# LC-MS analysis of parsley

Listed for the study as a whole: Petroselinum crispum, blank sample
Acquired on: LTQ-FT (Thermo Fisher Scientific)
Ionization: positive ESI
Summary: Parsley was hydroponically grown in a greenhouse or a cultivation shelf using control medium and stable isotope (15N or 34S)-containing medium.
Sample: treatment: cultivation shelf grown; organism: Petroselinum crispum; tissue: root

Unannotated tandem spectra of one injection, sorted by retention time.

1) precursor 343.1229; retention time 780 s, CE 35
> 127.029 6;
> 162.940 13;
> 172.221 2;
> 180.221 14;
> 202.045 5;
> 217.881 5;
> 259.154 4;
> 271.050 4;
> 285.005 5;
> 287.197 2;
> 288.320 19;
> 289.239 8;
> 290.193 10;
> 314.376 9;
> 324.279 17;
> 325.000 100;
> 326.017 27;
> 327.354 4

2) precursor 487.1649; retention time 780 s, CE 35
> 163.077 7;
> 199.225 2;
> 217.123 2;
> 253.045 3;
> 259.071 4;
> 271.222 10;
> 287.846 3;
> 288.939 27;
> 306.826 7;
> 324.953 100;
> 375.209 2;
> 450.923 5;
> 468.945 4

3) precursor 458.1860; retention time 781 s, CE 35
> 134.222 100;
> 333.138 84;
> 367.934 67;
> 440.353 54

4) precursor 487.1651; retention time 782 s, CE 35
> 145.003 9;
> 162.144 3;
> 163.166 3;
> 210.981 2;
> 258.882 3;
> 271.071 14;
> 289.046 48;
> 307.098 4;
> 324.934 100;
> 371.749 2;
> 430.942 3

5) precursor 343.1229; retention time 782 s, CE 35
> 126.922 5;
> 144.887 7;
> 162.908 16;
> 164.117 5;
> 180.087 11;
> 223.186 6;
> 241.948 3;
> 258.713 13;
> 270.915 6;
> 288.896 40;
> 289.955 5;
> 314.296 16;
> 315.361 5;
> 324.374 44;
> 325.015 100;
> 326.083 3

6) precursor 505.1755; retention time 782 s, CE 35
> 240.282 20;
> 246.721 66;
> 262.274 20;
> 271.168 45;
> 289.117 26;
> 296.263 13;
> 310.259 100;
> 325.355 88;
> 336.747 78;
> 415.096 42;
> 458.873 41;
> 486.579 58;
> 487.437 15

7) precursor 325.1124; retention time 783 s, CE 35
> 213.100 3;
> 268.167 29;
> 269.160 100;
> 270.191 10;
> 272.023 5;
> 289.954 12;
> 308.063 3

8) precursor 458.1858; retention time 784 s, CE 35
> 134.019 100;
> 277.901 19;
> 295.950 81;
> 420.446 30;
> 440.398 15

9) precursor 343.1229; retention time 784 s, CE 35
> 130.069 2;
> 144.961 5;
> 162.891 5;
> 180.023 13;
> 195.124 4;
> 259.064 6;
> 271.107 6;
> 272.164 7;
> 282.277 3;
> 287.966 5;
> 288.862 28;
> 289.886 16;
> 296.241 9;
> 300.330 5;
> 325.072 100;
> 326.238 10

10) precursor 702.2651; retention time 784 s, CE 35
> 491.888 100;
> 534.456 21;
> 626.394 63

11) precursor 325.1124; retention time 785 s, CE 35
> 213.122 2;
> 268.136 19;
> 269.201 100;
> 270.267 12;
> 272.095 3;
> 290.022 8

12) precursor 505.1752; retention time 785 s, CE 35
> 179.934 35;
> 223.224 10;
> 267.937 28;
> 289.114 15;
> 296.155 30;
> 325.215 100;
> 485.962 57

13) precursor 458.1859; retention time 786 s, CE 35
> 134.091 100;
> 235.267 6;
> 288.842 5;
> 296.338 22;
> 350.043 6

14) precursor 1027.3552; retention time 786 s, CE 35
> 981.682 100

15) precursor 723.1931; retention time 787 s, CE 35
> 646.811 100;
> 663.826 70

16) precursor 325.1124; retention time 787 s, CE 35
> 127.000 5;
> 144.957 6;
> 146.026 5;
> 162.854 9;
> 164.024 9;
> 212.953 3;
> 254.125 9;
> 259.977 10;
> 269.182 100;
> 270.215 13;
> 271.944 17;
> 289.135 8;
> 289.953 62;
> 307.996 9

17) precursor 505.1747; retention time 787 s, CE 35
> 161.883 26;
> 193.138 30;
> 253.931 47;
> 288.893 42;
> 297.335 20;
> 326.000 30;
> 335.331 100;
> 419.393 22;
> 487.455 55

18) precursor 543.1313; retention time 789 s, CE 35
> 363.110 27;
> 381.145 100

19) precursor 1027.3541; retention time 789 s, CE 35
> 804.148 100

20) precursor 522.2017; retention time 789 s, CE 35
> 268.836 20;
> 269.930 54;
> 271.249 19;
> 289.331 28;
> 296.248 92;
> 297.360 54;
> 324.906 58;
> 332.054 31;
> 342.927 100;
> 375.225 11;
> 486.985 33

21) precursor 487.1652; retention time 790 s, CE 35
> 205.223 72;
> 234.288 30;
> 289.078 55;
> 300.256 20;
> 325.173 19;
> 327.204 22;
> 397.064 31;
> 400.964 45;
> 470.443 100;
> 471.209 67;
> 472.303 47

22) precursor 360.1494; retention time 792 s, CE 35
> 127.001 6;
> 144.978 5;
> 162.874 5;
> 180.028 7;
> 198.109 7;
> 258.836 6;
> 276.276 2;
> 276.959 5;
> 288.891 18;
> 306.292 2;
> 307.016 13;
> 324.244 27;
> 324.995 100;
> 342.733 83

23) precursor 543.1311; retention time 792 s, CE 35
> 363.171 29;
> 381.112 100

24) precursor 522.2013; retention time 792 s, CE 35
> 193.054 15;
> 270.287 84;
> 271.226 38;
> 284.789 15;
> 288.923 8;
> 296.716 26;
> 297.325 10;
> 298.370 100;
> 306.770 12;
> 325.048 83;
> 406.062 5;
> 486.827 24;
> 503.605 27;
> 504.276 11

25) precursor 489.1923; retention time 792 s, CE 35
> 146.053 26;
> 147.048 100;
> 241.012 9;
> 270.078 20;
> 279.017 15;
> 306.976 47;
> 327.284 22;
> 343.367 20;
> 349.079 7;
> 355.107 10;
> 378.077 18;
> 400.936 15;
> 405.136 9;
> 442.925 7;
> 471.176 9

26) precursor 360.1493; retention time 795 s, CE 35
> 126.903 3;
> 144.840 3;
> 162.881 5;
> 179.990 4;
> 198.014 6;
> 259.013 4;
> 276.246 3;
> 276.960 3;
> 288.926 17;
> 306.889 12;
> 324.751 100;
> 342.780 71

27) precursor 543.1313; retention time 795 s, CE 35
> 363.182 48;
> 381.078 100

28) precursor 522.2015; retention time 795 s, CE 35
> 163.030 4;
> 180.059 3;
> 288.963 34;
> 307.234 5;
> 311.274 3;
> 324.336 15;
> 324.959 100;
> 343.132 43;
> 391.348 2;
> 486.376 24;
> 487.100 40;
> 504.136 37;
> 504.798 20;
> 505.412 3

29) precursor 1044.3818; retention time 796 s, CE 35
> 630.028 100;
> 804.231 50;
> 822.234 82;
> 911.328 19

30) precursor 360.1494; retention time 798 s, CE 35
> 127.002 4;
> 144.900 2;
> 163.032 5;
> 179.991 6;
> 198.098 9;
> 258.921 5;
> 276.929 5;
> 289.009 16;
> 305.924 2;
> 306.812 10;
> 324.783 100;
> 342.160 14;
> 342.970 60

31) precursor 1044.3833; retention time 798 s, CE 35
> 689.709 10;
> 911.483 34;
> 1025.699 100

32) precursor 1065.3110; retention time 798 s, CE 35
> 844.462 52;
> 901.476 41;
> 919.503 100

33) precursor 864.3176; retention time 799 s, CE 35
> 598.315 100

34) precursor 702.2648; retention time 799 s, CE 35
> 513.512 100;
> 531.773 18;
> 541.228 18;
> 543.566 46

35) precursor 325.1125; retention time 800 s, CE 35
> 96.993 2;
> 127.034 8;
> 144.905 10;
> 162.880 23;
> 212.207 3;
> 229.171 2;
> 247.041 4;
> 253.017 9;
> 259.130 7;
> 268.184 100;
> 269.235 21;
> 271.092 23;
> 288.842 91;
> 307.081 9

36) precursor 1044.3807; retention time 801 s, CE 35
> 822.398 61;
> 828.950 51;
> 911.270 48;
> 1025.612 100

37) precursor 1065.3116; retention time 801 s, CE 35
> 698.453 7;
> 716.359 8;
> 901.443 36;
> 919.403 100;
> 937.569 4;
> 964.562 12

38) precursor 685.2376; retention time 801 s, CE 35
> 667.280 100

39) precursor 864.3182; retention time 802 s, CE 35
> 552.904 100

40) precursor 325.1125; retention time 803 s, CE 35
> 126.950 4;
> 144.904 6;
> 162.848 10;
> 212.078 3;
> 253.124 4;
> 258.963 5;
> 268.204 100;
> 269.190 17;
> 270.989 13;
> 288.827 33;
> 307.024 3

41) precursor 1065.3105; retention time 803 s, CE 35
> 674.772 5;
> 698.370 35;
> 786.684 5;
> 844.050 8;
> 844.719 34;
> 901.235 27;
> 919.542 100;
> 964.741 13;
> 1005.283 8;
> 1047.643 12

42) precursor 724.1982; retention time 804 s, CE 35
> 379.137 94;
> 441.048 64;
> 514.221 100;
> 549.907 31

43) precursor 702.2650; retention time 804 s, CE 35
> 469.236 14;
> 480.011 53;
> 513.286 100;
> 541.140 83

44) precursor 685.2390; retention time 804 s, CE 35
> 341.252 20;
> 429.128 27;
> 640.534 100

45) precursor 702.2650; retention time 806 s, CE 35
> 581.987 100

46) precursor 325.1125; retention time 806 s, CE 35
> 127.023 4;
> 144.937 6;
> 162.957 9;
> 212.076 3;
> 253.127 3;
> 268.180 100;
> 269.205 20;
> 271.085 11;
> 288.316 9;
> 288.954 27;
> 307.158 4

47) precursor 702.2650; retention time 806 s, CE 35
> 368.886 26;
> 479.256 14;
> 487.210 46;
> 513.366 100;
> 612.144 29;
> 685.325 40

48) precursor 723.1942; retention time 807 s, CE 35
> 379.128 13;
> 440.934 63;
> 442.223 27;
> 514.187 100;
> 531.870 23;
> 678.239 46

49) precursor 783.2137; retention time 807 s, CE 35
> 441.144 37;
> 533.682 100;
> 661.083 29;
> 670.898 20;
> 702.393 42;
> 711.710 37

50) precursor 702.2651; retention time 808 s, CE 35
> 203.788 34;
> 243.446 23;
> 641.621 95;
> 684.746 100

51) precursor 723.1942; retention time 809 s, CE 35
> 291.263 26;
> 359.234 35;
> 430.227 36;
> 440.956 100;
> 501.065 51;
> 558.297 43;
> 561.179 36
